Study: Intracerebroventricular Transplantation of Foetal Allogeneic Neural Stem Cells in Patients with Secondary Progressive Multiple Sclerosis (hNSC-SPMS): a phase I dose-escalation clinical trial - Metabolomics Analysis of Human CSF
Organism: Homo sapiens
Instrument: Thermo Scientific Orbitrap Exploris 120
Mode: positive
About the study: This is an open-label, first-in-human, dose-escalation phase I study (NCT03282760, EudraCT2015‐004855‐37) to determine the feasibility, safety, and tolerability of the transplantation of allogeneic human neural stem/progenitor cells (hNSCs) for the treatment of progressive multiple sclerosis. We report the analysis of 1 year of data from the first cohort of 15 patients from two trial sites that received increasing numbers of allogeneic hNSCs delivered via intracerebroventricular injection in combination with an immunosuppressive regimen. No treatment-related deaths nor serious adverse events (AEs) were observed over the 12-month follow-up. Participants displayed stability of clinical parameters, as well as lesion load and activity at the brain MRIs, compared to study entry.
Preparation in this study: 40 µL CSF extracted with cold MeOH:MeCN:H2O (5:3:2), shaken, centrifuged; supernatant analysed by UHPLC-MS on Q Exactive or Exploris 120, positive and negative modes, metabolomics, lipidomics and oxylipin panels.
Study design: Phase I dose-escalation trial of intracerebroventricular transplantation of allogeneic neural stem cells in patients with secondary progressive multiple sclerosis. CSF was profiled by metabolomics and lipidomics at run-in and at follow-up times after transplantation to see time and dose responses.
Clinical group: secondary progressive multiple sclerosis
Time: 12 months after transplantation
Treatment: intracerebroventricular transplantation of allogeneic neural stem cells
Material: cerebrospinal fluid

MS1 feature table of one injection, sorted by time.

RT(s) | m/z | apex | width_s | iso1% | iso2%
190 | 181.1587 | 4.8e4 | 2 | - | -
190 | 220.1672 | 4.7e4 | 1 | - | -
190 | 193.1587 | 4.7e4 | 1 | - | -
190 | 527.6780 | 4.6e4 | 1 | 68 | -
191 | 250.1777 | 2.3e5 | 2 | - | -
191 | 266.1727 | 1.1e5 | 2 | - | -
191 | 917.1530 | 1.0e5 | 4 | - | -
191 | 918.1538 | 1.0e5 | 3 | 74 | 42
191 | 915.1964 | 4.6e4 | 3 | 44 | -
191 | 88.1122 | 6.8e4 | 15 | - | -
191 | 571.1681 | 2.2e5 | 1 | 45 | 24
191 | 702.8640 | 2.0e5 | 5 | - | -
191 | 420.8851 | 1.1e5 | 11 | - | -
191 | 352.8976 | 1.0e5 | 11 | - | -
191 | 575.1057 | 9.3e4 | 4 | 45 | -
191 | 556.8602 | 6.0e4 | 11 | - | -
192 | 294.9390 | 5.6e5 | 11 | 5 | -
192 | 566.8889 | 3.1e5 | 11 | 11 | -
192 | 634.8765 | 1.8e5 | 11 | - | -
192 | 770.8516 | 1.1e5 | 5 | - | -
192 | 649.1455 | 6.3e4 | 1 | 56 | 32
192 | 676.8648 | 5.0e4 | 5 | - | -
192 | 110.5218 | 4.6e4 | 4 | - | -
192 | 474.9401 | 4.9e4 | 4 | - | -
192 | 764.1598 | 4.4e4 | 3 | - | -
192 | 488.8727 | 8.7e4 | 11 | - | -
192 | 624.8476 | 4.3e4 | 5 | - | -
193 | 635.0727 | 2.4e5 | 1 | 47 | 38
193 | 498.9015 | 5.5e5 | 11 | 10 | -
193 | 663.1403 | 1.9e5 | 2 | 39 | 37
193 | 472.9021 | 1.7e5 | 11 | 11 | -
193 | 597.1166 | 1.0e5 | 3 | - | -
193 | 838.8387 | 8.5e4 | 5 | - | -
193 | 598.1169 | 6.5e4 | 2 | 62 | -
193 | 744.8523 | 6.4e4 | 5 | - | -
193 | 687.0859 | 4.7e4 | 2 | - | -
193 | 540.8897 | 2.1e5 | 11 | - | -
193 | 608.8773 | 1.8e5 | 6 | - | -
193 | 692.8353 | 4.8e4 | 5 | - | -
194 | 593.1579 | 2.4e5 | 3 | - | -
194 | 158.0964 | 1.0e5 | 22 | - | -
194 | 218.9197 | 8.9e4 | 12 | - | -
194 | 579.1062 | 8.5e4 | 3 | 45 | -
194 | 840.1581 | 7.2e4 | 2 | 83 | 64
194 | 521.2035 | 2.5e5 | 1 | 32 | 12
194 | 845.1133 | 1.5e5 | 1 | 79 | 58
194 | 799.1624 | 1.4e5 | 4 | 49 | 49
194 | 715.1543 | 5.6e4 | 2 | 41 | -
194 | 124.0870 | 3.4e5 | 2 | - | -
194 | 87.0918 | 1.9e5 | 2 | - | -
194 | 797.3795 | 1.5e5 | 4 | 67 | 38
194 | 248.1476 | 9.0e4 | 2 | 26 | -
194 | 709.1484 | 8.9e4 | 2 | 50 | 37
194 | 859.1647 | 1.5e5 | 4 | 71 | 67
194 | 594.1583 | 1.2e5 | 3 | 53 | -
195 | 83.0605 | 2.8e5 | 1 | - | -
195 | 111.0919 | 8.2e4 | 1 | - | -
195 | 935.1634 | 4.9e4 | 2 | 92 | 71
195 | 153.1135 | 4.8e4 | 2 | - | -
195 | 479.3708 | 1.0e5 | 2 | 39 | -
195 | 101.0712 | 6.8e4 | 2 | - | -
195 | 267.2683 | 5.9e4 | 2 | - | -
195 | 381.2976 | 4.8e4 | 2 | - | -
195 | 386.2751 | 4.5e4 | 1 | - | -
195 | 630.1746 | 4.4e5 | 2 | 58 | 37
195 | 703.1174 | 3.5e5 | 2 | 48 | 30
195 | 639.1012 | 1.6e5 | 2 | 56 | 35
195 | 657.1128 | 1.5e5 | 2 | - | -
195 | 658.1133 | 1.2e5 | 2 | 43 | 20
195 | 931.2051 | 5.9e4 | 4 | 93 | 61
195 | 861.0741 | 4.8e4 | 2 | - | -
195 | 763.0841 | 4.1e5 | 2 | 55 | 42
195 | 655.1043 | 1.3e5 | 2 | 54 | -
195 | 717.0790 | 9.9e4 | 2 | 55 | 40
195 | 725.0993 | 9.7e4 | 2 | 45 | 39
195 | 785.0662 | 8.7e4 | 2 | 66 | 49
195 | 778.2121 | 8.5e4 | 2 | - | -
195 | 672.4352 | 4.3e4 | 2 | 89 | -
196 | 664.2861 | 3.7e5 | 3 | 46 | 26
196 | 783.1674 | 3.6e5 | 2 | 66 | 49
196 | 779.2123 | 7.2e4 | 2 | 65 | -
196 | 669.2416 | 6.9e5 | 4 | 59 | 32
196 | 650.4208 | 5.1e4 | 1 | - | -
197 | 702.2141 | 6.1e5 | 2 | 55 | 36
197 | 707.1694 | 5.0e5 | 2 | 55 | 42
197 | 595.1378 | 2.7e5 | 5 | - | -
197 | 775.1567 | 2.4e5 | 2 | 61 | 46
197 | 912.1975 | 1.8e5 | 2 | - | -
197 | 913.1982 | 1.7e5 | 2 | 73 | 40
197 | 488.8728 | 8.4e4 | 2 | - | -
197 | 729.1520 | 8.3e4 | 2 | 46 | 38
197 | 114.0735 | 2.0e5 | 3 | - | -
197 | 113.0711 | 5.9e5 | 1 | - | -
197 | 124.0871 | 5.8e5 | 1 | - | -
197 | 224.0631 | 3.1e5 | 1 | - | -
197 | 667.1767 | 2.2e5 | 4 | 59 | 44
197 | 845.1132 | 1.2e5 | 2 | 66 | -
197 | 840.1579 | 7.8e4 | 1 | - | -
197 | 616.1613 | 5.1e4 | 1 | - | -
197 | 838.8383 | 8.3e4 | 2 | - | -
198 | 111.0204 | 1.3e5 | 6 | - | -
198 | 617.1195 | 6.7e5 | 4 | - | -
198 | 659.2248 | 3.4e5 | 4 | 40 | -
198 | 616.1410 | 2.8e5 | 3 | - | -
198 | 243.0710 | 1.7e5 | 3 | - | -
198 | 618.1264 | 7.8e5 | 2 | - | -
198 | 769.1253 | 7.6e5 | 1 | - | -
198 | 299.0617 | 6.8e5 | 2 | - | -
198 | 308.0257 | 4.4e5 | 3 | - | -
198 | 429.0888 | 3.4e5 | 3 | - | -
198 | 207.0323 | 3.1e5 | 1 | - | -
198 | 449.1142 | 3.0e5 | 2 | - | -
198 | 281.0519 | 2.8e5 | 2 | - | -
198 | 693.1060 | 2.7e5 | 2 | - | -
198 | 242.0738 | 2.6e5 | 3 | - | -
198 | 771.1244 | 2.2e5 | 2 | - | -
198 | 770.8520 | 2.2e5 | 4 | - | -
198 | 249.0585 | 2.1e5 | 3 | - | -
198 | 158.4125 | 1.7e5 | 2 | - | -
198 | 382.0444 | 1.5e5 | 3 | - | -
198 | 264.0902 | 4.5e5 | 2 | - | -
198 | 322.0776 | 3.0e5 | 3 | - | -
198 | 190.0714 | 2.5e5 | 2 | - | -
198 | 691.1098 | 2.3e5 | 2 | - | -
198 | 359.0286 | 2.3e5 | 3 | - | -
198 | 615.1632 | 2.0e5 | 4 | - | -
198 | 130.1591 | 1.5e5 | 26 | - | -
198 | 73.0465 | 1.4e5 | 4 | - | -
199 | 167.0554 | 4.0e5 | 2 | - | -
199 | 149.0449 | 3.7e5 | 2 | - | -
199 | 373.0806 | 2.2e5 | 3 | - | -
199 | 298.0819 | 1.8e5 | 3 | - | -
199 | 654.2103 | 6.1e5 | 2 | 51 | 28
199 | 620.1253 | 2.5e5 | 3 | - | -
199 | 225.0428 | 1.8e5 | 3 | - | -
199 | 521.1361 | 1.4e5 | 3 | - | -
199 | 614.1653 | 5.7e5 | 4 | - | -
199 | 375.0952 | 2.3e5 | 3 | - | -
200 | 619.1280 | 3.1e5 | 2 | - | -
200 | 770.1256 | 3.1e5 | 3 | - | -
200 | 705.1343 | 2.5e5 | 2 | - | -
200 | 270.9778 | 1.6e5 | 4 | - | -
200 | 520.1397 | 1.7e5 | 2 | - | -
200 | 447.0994 | 2.3e5 | 1 | - | -
200 | 114.0735 | 1.9e5 | 1 | - | -
200 | 838.8390 | 1.8e5 | 1 | - | -
200 | 554.1763 | 7.2e5 | 2 | 39 | 26
200 | 707.1693 | 4.6e5 | 3 | 51 | -
200 | 80.0370 | 2.7e5 | 10 | - | -
200 | 69.0447 | 1.7e5 | 2 | - | -
200 | 627.1192 | 1.2e5 | 1 | - | -
200 | 113.0711 | 1.1e5 | 2 | - | -
200 | 912.1975 | 1.0e5 | 1 | - | -
200 | 67.0416 | 8.4e4 | 4 | - | -
201 | 80.0496 | 6.3e5 | 2 | - | -
201 | 702.2143 | 2.0e5 | 2 | - | -
201 | 537.1499 | 1.1e5 | 2 | - | -
201 | 810.5937 | 8.5e4 | 4 | - | -
201 | 686.1827 | 2.7e5 | 2 | 66 | 35
201 | 693.1176 | 2.3e5 | 2 | 59 | 39
201 | 691.1378 | 2.2e5 | 3 | - | -
201 | 692.1384 | 1.6e5 | 2 | - | -
201 | 917.1528 | 1.3e5 | 2 | - | -
201 | 746.1552 | 1.2e5 | 2 | - | -
201 | 747.1529 | 9.8e4 | 2 | - | -
201 | 562.3690 | 8.9e4 | 1 | - | -
201 | 919.1525 | 7.4e4 | 2 | - | -
201 | 563.1264 | 7.4e4 | 1 | - | -
201 | 688.1619 | 6.5e4 | 1 | - | -
201 | 145.9792 | 6.2e4 | 2 | - | -
201 | 367.2456 | 4.5e4 | 2 | - | -
201 | 745.1545 | 1.6e5 | 2 | - | -
201 | 689.1622 | 6.3e4 | 1 | - | -
201 | 471.3658 | 1.0e5 | 2 | - | -
201 | 931.2031 | 5.0e4 | 3 | - | -
202 | 851.5583 | 4.8e4 | 8 | - | -
202 | 784.5748 | 4.6e4 | 6 | - | -
202 | 140.0683 | 2.2e5 | 3 | - | -
202 | 386.7768 | 6.3e4 | 2 | - | -
202 | 739.6067 | 2.0e5 | 2 | 48 | 11
202 | 248.1476 | 1.2e5 | 3 | 32 | -
202 | 449.2852 | 8.6e4 | 2 | 25 | -
203 | 341.3051 | 6.7e5 | 2 | 21 | -
203 | 163.0978 | 8.0e4 | 1 | - | -
203 | 565.4298 | 5.4e4 | 2 | 77 | -
203 | 427.3395 | 5.2e4 | 2 | - | -
203 | 386.2752 | 1.4e5 | 2 | - | -
203 | 267.2682 | 6.4e4 | 3 | - | -
203 | 83.0605 | 1.9e5 | 2 | - | -
203 | 145.9855 | 3.5e5 | 1 | - | -
203 | 123.9645 | 2.5e5 | 1 | - | -
203 | 768.1367 | 1.2e5 | 6 | - | -
203 | 932.2034 | 6.8e4 | 2 | 90 | 37
203 | 563.1255 | 5.5e4 | 10 | - | -
203 | 223.9884 | 4.7e4 | 18 | - | -
204 | 845.1133 | 3.8e5 | 2 | 60 | 48
204 | 299.0617 | 6.5e4 | 2 | - | -
204 | 804.2276 | 6.2e4 | 1 | 72 | -
204 | 518.3427 | 5.2e4 | 2 | - | -
204 | 488.1093 | 4.9e4 | 11 | - | -
204 | 619.0987 | 3.7e5 | 2 | 53 | 28
204 | 614.1432 | 2.5e5 | 1 | 42 | 34
204 | 805.1496 | 1.6e5 | 1 | 60 | 40
204 | 840.1574 | 1.1e5 | 2 | 82 | 97
204 | 806.2448 | 9.0e4 | 1 | 70 | -
204 | 383.3132 | 6.6e4 | 2 | - | -
204 | 723.1644 | 5.7e4 | 2 | 39 | 33
204 | 308.0257 | 4.3e4 | 1 | - | -
204 | 561.1281 | 5.0e5 | 21 | - | -
204 | 817.1939 | 4.2e5 | 4 | 73 | 54
204 | 880.2638 | 1.4e5 | 2 | 73 | 68
204 | 105.9537 | 1.2e5 | 13 | - | -
204 | 879.1680 | 9.7e4 | 3 | 69 | 63
204 | 799.1416 | 8.6e4 | 2 | 73 | 71
204 | 217.1046 | 7.8e4 | 10 | - | -
204 | 701.1380 | 7.3e4 | 4 | 57 | 52
204 | 925.1739 | 6.3e4 | 2 | 86 | 75
204 | 685.1875 | 5.0e4 | 4 | - | -
204 | 875.1595 | 4.6e4 | 3 | - | -
204 | 873.1603 | 4.5e4 | 3 | - | -
204 | 947.1558 | 4.4e4 | 2 | - | -
204 | 874.1605 | 4.3e4 | 2 | - | -
204 | 878.2468 | 6.4e4 | 4 | 80 | -
204 | 110.5217 | 5.0e4 | 3 | - | -
205 | 103.9555 | 2.5e5 | 7 | - | -
205 | 649.1248 | 1.1e5 | 4 | - | -
205 | 496.3296 | 7.2e4 | 1 | 35 | -
205 | 707.1695 | 6.6e5 | 2 | 57 | 44
205 | 702.2141 | 3.0e5 | 3 | 71 | 49
205 | 626.2161 | 1.9e5 | 3 | 46 | -
205 | 631.1717 | 9.7e4 | 3 | 56 | -
205 | 655.1330 | 7.0e4 | 4 | 53 | 31
205 | 821.1902 | 5.6e4 | 4 | 44 | -
205 | 651.1218 | 5.0e4 | 3 | 62 | -
205 | 675.4236 | 5.8e5 | 3 | 43 | 12
205 | 124.0871 | 4.2e5 | 2 | - | -
205 | 83.0605 | 2.9e5 | 1 | - | -
205 | 87.0918 | 1.9e5 | 1 | - | -
205 | 691.3978 | 6.7e4 | 3 | 29 | -
205 | 670.4683 | 3.0e5 | 3 | 45 | 12
206 | 559.0955 | 1.4e5 | 2 | 30 | 27
206 | 554.1402 | 6.7e4 | 2 | 42 | -
206 | 101.0347 | 5.9e4 | 4 | - | -
206 | 650.1252 | 5.8e4 | 4 | - | -
206 | 521.1185 | 9.5e4 | 2 | 32 | 24
206 | 474.3165 | 6.0e4 | 1 | - | -
206 | 503.1079 | 4.4e4 | 2 | - | -
207 | 762.1808 | 7.2e5 | 3 | 63 | 52
207 | 727.1439 | 8.8e4 | 4 | - | -
207 | 858.1065 | 4.4e4 | 2 | 57 | -
207 | 857.1058 | 4.4e4 | 2 | - | -
207 | 693.1174 | 2.9e5 | 3 | - | -
207 | 835.1238 | 2.1e5 | 3 | 63 | 46
207 | 695.1150 | 8.7e4 | 3 | 38 | -
207 | 878.1608 | 8.4e4 | 3 | - | -
207 | 859.1296 | 8.1e4 | 4 | 74 | 63
207 | 728.1443 | 6.3e4 | 3 | 67 | -
207 | 709.1483 | 5.5e4 | 2 | 52 | -
207 | 653.1252 | 4.6e4 | 4 | 42 | -
207 | 690.1595 | 4.6e4 | 3 | - | -
208 | 912.1978 | 7.4e5 | 2 | 88 | 72
208 | 917.1531 | 6.5e5 | 3 | 84 | 72
208 | 688.1620 | 1.1e5 | 3 | - | -
208 | 877.1605 | 8.8e4 | 3 | - | -
208 | 854.1743 | 6.2e4 | 2 | - | -
208 | 124.0870 | 3.8e5 | 2 | - | -
208 | 83.0605 | 2.5e5 | 3 | - | -
208 | 69.0446 | 1.6e5 | 15 | - | -
208 | 140.0819 | 7.8e4 | 2 | - | -
209 | 781.2108 | 2.2e5 | 2 | 38 | -
209 | 788.1635 | 9.2e4 | 2 | 28 | -
209 | 776.2327 | 7.9e4 | 5 | 67 | 48
209 | 799.1415 | 7.4e4 | 2 | - | -
209 | 805.1494 | 5.8e4 | 2 | 77 | -
210 | 760.2015 | 4.6e4 | 5 | 69 | 50
210 | 85.0762 | 6.4e5 | 4 | - | -
210 | 83.0605 | 3.3e5 | 1 | - | -
210 | 87.0918 | 1.7e5 | 1 | - | -
210 | 101.0712 | 9.3e4 | 1 | - | -
211 | 948.1982 | 7.5e4 | 9 | - | -
211 | 689.1619 | 6.7e4 | 5 | - | -
211 | 743.2605 | 3.7e5 | 4 | - | -
211 | 738.3049 | 1.6e5 | 5 | 57 | -
211 | 745.2586 | 1.4e5 | 5 | - | -
211 | 891.2322 | 1.3e5 | 7 | - | -
211 | 694.1177 | 1.3e5 | 2 | - | -
211 | 671.1356 | 7.9e4 | 2 | 45 | -
211 | 950.2861 | 5.2e4 | 8 | - | -
211 | 951.2868 | 5.0e4 | 6 | - | -
211 | 696.1153 | 4.7e4 | 1 | - | -
211 | 103.9555 | 1.9e5 | 3 | - | -
211 | 529.0847 | 1.5e5 | 4 | 39 | 22
212 | 524.1293 | 7.3e4 | 3 | 45 | 35
212 | 718.2083 | 6.7e4 | 2 | - | -
212 | 740.3028 | 6.5e4 | 4 | 53 | -
212 | 954.3024 | 5.0e4 | 8 | - | -
212 | 113.0711 | 7.2e5 | 1 | - | -
212 | 83.0605 | 6.7e5 | 1 | - | -
212 | 87.0918 | 1.9e5 | 1 | - | -
212 | 101.0711 | 1.2e5 | 1 | - | -
212 | 746.2588 | 7.1e4 | 4 | - | -
212 | 703.4550 | 2.5e5 | 5 | - | -
212 | 744.2613 | 2.3e5 | 4 | - | -
212 | 763.1811 | 2.1e5 | 4 | - | -
212 | 698.4997 | 1.1e5 | 4 | 37 | -
212 | 951.2083 | 4.9e4 | 6 | 78 | 87
213 | 767.1362 | 3.5e5 | 4 | 60 | 47
213 | 431.0681 | 6.8e4 | 2 | 46 | -
213 | 593.1581 | 2.7e5 | 2 | 45 | 27
213 | 889.2335 | 2.0e5 | 7 | 90 | -
213 | 429.0888 | 7.1e4 | 4 | 33 | -
213 | 668.1775 | 7.0e4 | 6 | 66 | -
213 | 952.3036 | 6.5e4 | 8 | 83 | -
213 | 780.1915 | 5.2e5 | 2 | 73 | 56
213 | 704.4584 | 1.2e5 | 4 | 29 | -
213 | 667.1770 | 9.0e4 | 6 | - | -
213 | 720.2266 | 7.4e4 | 4 | - | -
213 | 745.1536 | 6.7e4 | 2 | 52 | 33
213 | 727.1437 | 6.2e4 | 2 | 67 | 48
213 | 808.2234 | 5.6e4 | 1 | 64 | 63
213 | 892.2319 | 7.6e4 | 8 | 54 | -
214 | 284.2948 | 6.3e4 | 2 | - | -
214 | 737.1592 | 5.5e4 | 3 | 43 | 42
214 | 96.0685 | 7.9e4 | 1 | - | -
214 | 108.0684 | 5.8e4 | 2 | - | -
214 | 83.0605 | 7.5e5 | 1 | - | -
214 | 124.0871 | 6.9e5 | 1 | 6 | -
214 | 113.0711 | 5.4e5 | 2 | - | -
214 | 123.0792 | 3.2e5 | 2 | - | -
214 | 128.1184 | 3.2e5 | 2 | - | -
214 | 87.0918 | 2.9e5 | 2 | - | -
214 | 111.0918 | 1.9e5 | 1 | - | -
214 | 126.1027 | 1.9e5 | 4 | - | -
214 | 110.0715 | 1.8e5 | 2 | - | -
214 | 97.0762 | 1.7e5 | 2 | - | -
214 | 101.0711 | 1.4e5 | 2 | - | -
214 | 153.1135 | 1.2e5 | 4 | - | -
214 | 112.0871 | 1.2e5 | 2 | - | -
214 | 95.0606 | 8.0e4 | 1 | - | -
214 | 136.0870 | 7.9e4 | 2 | - | -
214 | 101.0348 | 6.7e4 | 2 | - | -
214 | 98.0714 | 6.2e4 | 4 | - | -
214 | 101.1075 | 6.1e4 | 2 | - | -
214 | 82.0526 | 6.0e4 | 1 | - | -
214 | 138.1026 | 5.9e4 | 2 | - | -
214 | 125.1074 | 5.6e4 | 2 | - | -
214 | 161.0822 | 5.2e4 | 5 | - | -
214 | 151.0978 | 5.0e4 | 5 | - | -
214 | 129.0660 | 4.8e4 | 2 | - | -
214 | 135.0792 | 4.4e4 | 1 | - | -
214 | 310.3105 | 1.6e5 | 2 | 27 | -
214 | 691.1746 | 1.1e5 | 5 | - | -
214 | 693.1720 | 5.0e4 | 5 | - | -
214 | 155.1291 | 4.3e4 | 6 | - | -
214 | 167.1291 | 4.2e4 | 5 | - | -
215 | 110.5218 | 4.3e4 | 2 | - | -
215 | 686.2191 | 1.2e5 | 5 | 59 | 53
215 | 642.2109 | 6.3e4 | 2 | 46 | -
215 | 556.8601 | 6.2e4 | 19 | - | -
215 | 472.9021 | 2.0e5 | 16 | - | -
215 | 647.1664 | 1.2e5 | 2 | 43 | 35
215 | 176.1056 | 5.0e4 | 6 | - | -
215 | 498.9015 | 7.0e5 | 21 | 8 | -
215 | 179.0927 | 7.7e4 | 2 | - | -
215 | 692.1751 | 6.4e4 | 5 | - | -
215 | 406.9527 | 4.3e4 | 11 | - | -
216 | 945.1999 | 1.7e5 | 9 | 89 | 82
216 | 567.8923 | 5.2e4 | 12 | - | -
216 | 949.1970 | 4.3e4 | 9 | - | -
216 | 718.2092 | 5.1e5 | 2 | 58 | 37
216 | 135.0029 | 1.2e5 | 16 | - | -
216 | 739.1387 | 5.4e4 | 2 | 59 | -
217 | 352.8976 | 9.1e4 | 19 | - | -
217 | 228.9557 | 6.3e4 | 18 | - | -
217 | 83.0605 | 7.5e5 | 1 | - | -
217 | 103.9555 | 2.3e5 | 4 | - | -
217 | 101.0711 | 1.6e5 | 1 | - | -
217 | 744.8528 | 7.2e4 | 13 | - | -
217 | 294.9390 | 5.8e5 | 19 | - | -
217 | 227.9548 | 1.7e5 | 19 | - | -
217 | 112.0182 | 5.4e4 | 4 | - | -
218 | 610.1846 | 2.1e5 | 6 | 50 | 29
218 | 793.2250 | 4.7e4 | 4 | 69 | 42
218 | 624.8479 | 4.2e4 | 19 | - | -
218 | 536.1657 | 5.2e5 | 4 | 48 | 29
218 | 768.1367 | 9.5e4 | 3 | 61 | -
218 | 669.1564 | 4.0e5 | 2 | 57 | 41
218 | 85.0761 | 5.5e5 | 1 | - | -
218 | 762.1810 | 2.5e5 | 3 | 66 | 48
218 | 87.0918 | 2.2e5 | 1 | - | -
218 | 111.0204 | 1.2e5 | 18 | - | -
218 | 101.0712 | 1.1e5 | 1 | - | -
218 | 769.1151 | 4.7e4 | 2 | 68 | -
218 | 732.2241 | 4.4e4 | 2 | 74 | -
219 | 124.0871 | 5.0e5 | 1 | - | -
219 | 83.0605 | 3.4e5 | 1 | - | -
219 | 693.1172 | 3.3e5 | 2 | 58 | 42
219 | 688.1617 | 2.4e5 | 2 | 51 | 38
219 | 817.2794 | 7.0e4 | 4 | 66 | -
219 | 541.1212 | 2.0e5 | 5 | 49 | 36
